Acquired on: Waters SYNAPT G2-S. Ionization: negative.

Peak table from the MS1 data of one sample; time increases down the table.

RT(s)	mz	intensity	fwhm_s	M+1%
991	209.108	2.5e2	29	-
994	833.592	3.2e2	18	-
994	497.312	3.2e2	32	-
994	710.583	3.1e2	70	-
994	378.147	2.9e2	55	-
994	283.227	2.7e2	23	-
998	199.104	3.1e2	174	-
998	754.604	3.0e2	55	-
998	640.584	3.0e2	70	-
998	168.038	2.8e2	29	-
998	278.147	2.7e2	79	-
998	498.284	2.5e2	23	-
1001	937.555	2.9e2	26	-
1001	955.583	2.8e2	32	-
1001	345.131	2.4e2	52	-
1001	341.265	2.3e2	18	-
1004	980.599	3.1e2	52	-
1004	413.220	3.0e2	69	-
1004	425.244	2.8e2	21	-
1004	796.681	2.7e2	29	-
1004	240.138	2.6e2	40	-
1004	344.956	2.6e2	32	-
1004	299.199	2.6e2	35	-
1004	223.989	2.3e2	35	-
1007	229.149	2.9e2	177	-
1007	308.150	2.9e2	55	-
1007	305.173	2.7e2	38	-
1007	477.305	2.7e2	52	-
1007	251.018	2.4e2	15	-
1007	351.176	2.4e2	20	-
1007	207.001	2.2e2	15	-
1010	874.640	3.2e2	50	-
1010	792.435	2.9e2	122	-
1010	282.252	2.9e2	122	-
1010	196.069	2.7e2	32	-
1010	169.096	2.4e2	26	-
1013	738.611	3.2e2	174	-
1013	230.904	3.2e2	35	-
1013	865.527	2.7e2	26	-
1013	411.334	2.5e2	23	-
1017	152.045	3.0e2	35	-
1017	481.404	2.8e2	29	-
1017	559.407	2.8e2	32	-
1017	237.083	2.8e2	47	-
1017	683.379	2.7e2	32	-
1020	640.411	3.2e2	93	-
1020	257.044	3.0e2	49	-
1020	461.137	3.0e2	113	-
1020	709.514	2.8e2	61	-
1020	209.088	2.7e2	34	-
1020	379.167	2.4e2	29	-
1020	131.004	2.3e2	38	-
1020	296.951	2.3e2	32	-
1023	146.994	2.9e2	127	-
1029	228.165	3.0e2	125	-
1029	187.141	2.3e2	29	-
1033	239.097	2.7e2	18	-
1033	263.132	2.7e2	29	-
1033	271.191	1.9e2	18	-
1036	285.134	2.9e2	76	-
1036	323.148	2.0e2	32	-
1039	225.118	2.7e2	29	-
1039	411.371	2.5e2	53	-
1039	210.083	2.2e2	32	-
1039	463.291	2.1e2	35	-
1042	280.966	3.1e2	61	-
1042	299.184	2.5e2	41	-
1046	249.038	2.7e2	26	-
1046	207.110	2.4e2	102	-
1046	365.146	2.3e2	14	-
1046	411.333	2.3e2	20	-
1046	327.213	2.2e2	26	-
1046	230.905	2.2e2	14	-
1046	485.258	1.9e2	29	-
1049	1063.557	3.0e2	127	-
1049	251.167	3.0e2	156	-
1049	213.061	2.5e2	26	-
1049	245.088	2.4e2	32	-
1052	411.307	3.0e2	93	-
1052	339.173	2.6e2	47	-
1052	286.143	2.6e2	63	-
1055	341.264	3.1e2	131	-
1055	293.210	3.1e2	61	-
1055	201.120	3.0e2	130	-
1055	1022.843	2.9e2	23	-
1055	283.154	2.9e2	75	-
1055	223.104	2.8e2	121	-
1055	157.910	2.8e2	32	-
1055	298.129	2.4e2	18	-
1055	175.968	2.3e2	50	-
1055	355.278	2.3e2	12	-
1055	638.554	1.8e2	29	-
1058	1060.893	3.2e2	26	-
1058	360.966	3.1e2	139	-
1058	144.934	2.7e2	44	-
1058	298.244	2.3e2	41	-
1058	459.308	2.0e2	35	-
1061	1046.882	3.1e2	21	-
1061	239.062	2.6e2	23	-
1061	152.044	2.4e2	29	-
